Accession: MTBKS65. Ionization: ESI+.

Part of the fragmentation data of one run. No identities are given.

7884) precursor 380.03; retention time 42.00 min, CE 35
strong (>30%): 311.92

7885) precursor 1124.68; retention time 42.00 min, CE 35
strong (>30%): 1065.64 1066.62
medium (5-30%): 994.58 995.58 1105.62 1106.62
weak (<5%): 863.54 864.57 898.56 899.62 949.64 1037.69 1038.66 1061.78 1062.71 1067.61 1095.62 1096.71

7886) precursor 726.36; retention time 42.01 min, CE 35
strong (>30%): 608.40 609.44 613.45 627.37 707.56
medium (5-30%): 247.16 319.35 333.34 375.39 385.35 451.15 486.47 543.26 553.87 562.84 583.26 585.65 614.72 624.52 628.44 651.83 663.65 675.20 685.29 689.48 708.23 726.24
weak (<5%): 347.14 381.08 389.45 431.32 539.84 622.83 641.61 649.41 709.49

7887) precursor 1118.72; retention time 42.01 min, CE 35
strong (>30%): 585.23 606.84 681.67 874.61 930.54 962.69 1001.66 1042.62 1091.41
medium (5-30%): 580.46 764.32 910.81 1100.70

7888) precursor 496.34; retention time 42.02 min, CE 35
strong (>30%): 184.04 478.30
weak (<5%): 479.15

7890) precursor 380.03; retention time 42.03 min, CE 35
strong (>30%): 311.94

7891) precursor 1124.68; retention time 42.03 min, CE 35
strong (>30%): 1065.82 1066.69
medium (5-30%): 995.65 1105.63 1106.67
weak (<5%): 863.53 864.53 899.63 949.59 994.62 1037.84 1038.77 1049.70 1062.77 1067.58 1095.74 1096.73

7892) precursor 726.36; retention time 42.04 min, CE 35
strong (>30%): 609.27 627.43 628.52
medium (5-30%): 249.14 373.73 386.57 431.23 461.09 463.54 563.65 584.44 591.22 607.27 613.44 614.35 618.89 632.49 663.66 665.61 684.07 685.11 689.39 690.34 694.23 703.53 707.46 708.47
weak (<5%): 214.30 290.32 318.52 352.49 595.61 608.16 639.95 677.47 685.83

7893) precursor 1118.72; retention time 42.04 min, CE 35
strong (>30%): 356.90 524.63 683.18 736.49 763.79 768.78 865.34 949.06
medium (5-30%): 500.66 776.75 906.39 917.65 1001.57 1015.16 1090.66

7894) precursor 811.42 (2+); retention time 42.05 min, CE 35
strong (>30%): 680.11 736.34 737.01
medium (5-30%): 666.06 680.97 722.64 727.81 737.91 787.84 788.57 793.45 801.72 994.46 1065.53 1066.48 1164.58 1165.57 1166.51 1221.67 1222.59
weak (<5%): 308.18 421.40 439.21 456.17 538.25 555.33 626.34 666.84 671.12 723.47 728.62 792.72 794.33 995.51 1067.49 1223.54

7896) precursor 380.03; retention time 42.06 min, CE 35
strong (>30%): 311.89

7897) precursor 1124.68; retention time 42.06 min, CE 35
strong (>30%): 1065.80 1066.63
medium (5-30%): 995.69 1038.72 1096.69 1105.78 1106.68
weak (<5%): 863.53 864.58 899.62 949.71 994.79 1037.69 1067.62

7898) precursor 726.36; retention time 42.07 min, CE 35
strong (>30%): 609.37 627.42 628.43 707.48
medium (5-30%): 271.27 293.38 365.48 389.45 397.66 417.30 469.12 470.32 489.20 541.59 563.35 564.80 584.24 586.11 608.61 613.09 613.70 614.50 623.68 654.33 657.99 661.48 663.90 667.66 680.98 685.33 689.36 690.12 694.15 706.27 708.35
weak (<5%): 583.59

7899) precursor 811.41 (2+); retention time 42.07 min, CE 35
strong (>30%): 680.12 736.63
medium (5-30%): 665.89 666.50 681.00 722.80 737.48 788.17 789.00 793.23 1065.54 1066.49 1164.48 1165.57 1222.57
weak (<5%): 308.27 421.17 439.18 456.26 509.30 538.33 555.33 671.58 723.97 727.74 728.57 780.19 794.11 801.45 802.10 994.41 1067.43 1166.60 1221.60 1223.58 1359.10

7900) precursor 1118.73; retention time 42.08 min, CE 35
strong (>30%): 704.43 829.39 904.81 1089.42 1091.67
medium (5-30%): 682.51 770.20

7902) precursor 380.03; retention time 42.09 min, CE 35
strong (>30%): 311.95

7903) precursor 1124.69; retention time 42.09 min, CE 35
strong (>30%): 1065.62 1066.62
medium (5-30%): 994.57 995.62 1105.69 1106.68
weak (<5%): 863.58 864.58 898.52 948.68 1037.71 1038.62 1061.71 1062.74 1067.56 1095.62 1096.72

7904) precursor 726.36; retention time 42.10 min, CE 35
strong (>30%): 607.50 608.40 609.29 613.35 614.43 627.48
medium (5-30%): 274.86 319.30 401.45 451.06 473.40 477.84 481.26 509.69 516.31 584.59 586.57 628.37 631.34 644.72 646.80 672.01 683.65 685.40 693.65 707.52 708.50 709.43 710.64 711.76 726.59
weak (<5%): 219.69 293.39 309.23 463.38 572.46

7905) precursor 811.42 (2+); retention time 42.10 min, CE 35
strong (>30%): 680.13 736.71
medium (5-30%): 666.11 680.99 723.03 737.49 788.28 788.92 793.29 1065.42 1066.57 1164.54 1165.50 1166.51 1221.53 1222.68
weak (<5%): 308.22 439.22 456.23 555.29 609.46 666.85 671.93 682.28 722.43 723.90 727.72 728.56 794.19 802.05 802.75 994.40 995.47 1067.69 1223.82 1359.69

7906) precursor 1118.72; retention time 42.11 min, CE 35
strong (>30%): 477.10 486.18 544.41 876.69 880.39 934.96 1003.59 1074.98 1101.74
medium (5-30%): 369.35 429.21 474.24 762.32 865.32 945.45 956.41 980.83 1033.66 1100.45

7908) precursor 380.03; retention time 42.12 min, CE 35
strong (>30%): 311.92

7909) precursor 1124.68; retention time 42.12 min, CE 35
strong (>30%): 1065.64 1066.63
medium (5-30%): 994.61 995.67 1105.66 1106.68
weak (<5%): 863.50 864.45 898.55 899.58 948.69 949.67 1037.64 1038.67 1061.63 1062.66 1067.57 1095.63 1096.74

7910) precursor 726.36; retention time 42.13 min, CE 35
strong (>30%): 608.23 609.36 627.43 708.53
medium (5-30%): 351.40 399.20 432.38 445.40 465.46 469.26 514.42 538.30 540.66 545.47 583.39 584.23 594.70 606.12 613.51 614.60 615.98 628.49 648.16 663.30 666.96 707.33
weak (<5%): 313.26 393.48 460.20 470.31 512.20 624.95 652.46 683.72 690.74 697.27

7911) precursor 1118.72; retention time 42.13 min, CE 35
strong (>30%): 636.17 663.63 681.29 686.44 1091.65
medium (5-30%): 791.33 910.39 955.96 1090.56

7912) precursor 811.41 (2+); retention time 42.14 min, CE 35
strong (>30%): 680.18 736.37 736.99
medium (5-30%): 665.90 666.56 680.89 722.39 723.10 737.94 788.21 789.00 793.41 794.23 1065.42 1066.45 1164.57 1165.60 1166.59 1221.54 1222.62
weak (<5%): 308.26 439.18 456.27 555.36 626.32 657.71 667.47 671.35 681.56 727.74 780.46 792.59 801.85 994.51 995.49 1067.56

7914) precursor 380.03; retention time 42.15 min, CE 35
strong (>30%): 311.93

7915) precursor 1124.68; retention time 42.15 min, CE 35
strong (>30%): 1065.66 1066.62
medium (5-30%): 995.63 1105.63 1106.66
weak (<5%): 863.64 864.62 898.66 899.56 949.65 994.62 1037.65 1038.70 1061.65 1062.77 1067.68 1095.59 1096.69

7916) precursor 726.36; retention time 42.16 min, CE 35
strong (>30%): 608.28 609.47 613.16 627.43
medium (5-30%): 236.20 333.06 335.03 339.01 369.55 377.43 389.63 396.44 446.28 469.56 472.36 482.10 499.72 516.11 540.29 553.43 563.14 564.79 568.49 595.37 598.31 613.95 624.33 628.32 655.29 656.65 689.32 690.18 691.37 694.21 707.33 708.44

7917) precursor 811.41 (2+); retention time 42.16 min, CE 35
strong (>30%): 680.48 736.63
medium (5-30%): 666.13 679.80 722.33 723.10 737.50 788.20 789.23 793.09 1065.55 1164.58 1165.51 1221.67
weak (<5%): 308.24 439.33 456.29 538.35 539.45 555.34 666.96 671.59 681.43 728.08 728.96 794.06 801.75 994.47 995.50 1066.56 1067.40 1137.47 1166.71 1222.60 1223.56 1359.69

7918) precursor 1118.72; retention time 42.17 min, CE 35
strong (>30%): 976.65 1074.85 1090.68 1091.76 1100.56
medium (5-30%): 329.16 486.54 679.13 794.35 840.56 849.26 911.04 986.94 1027.42 1089.71
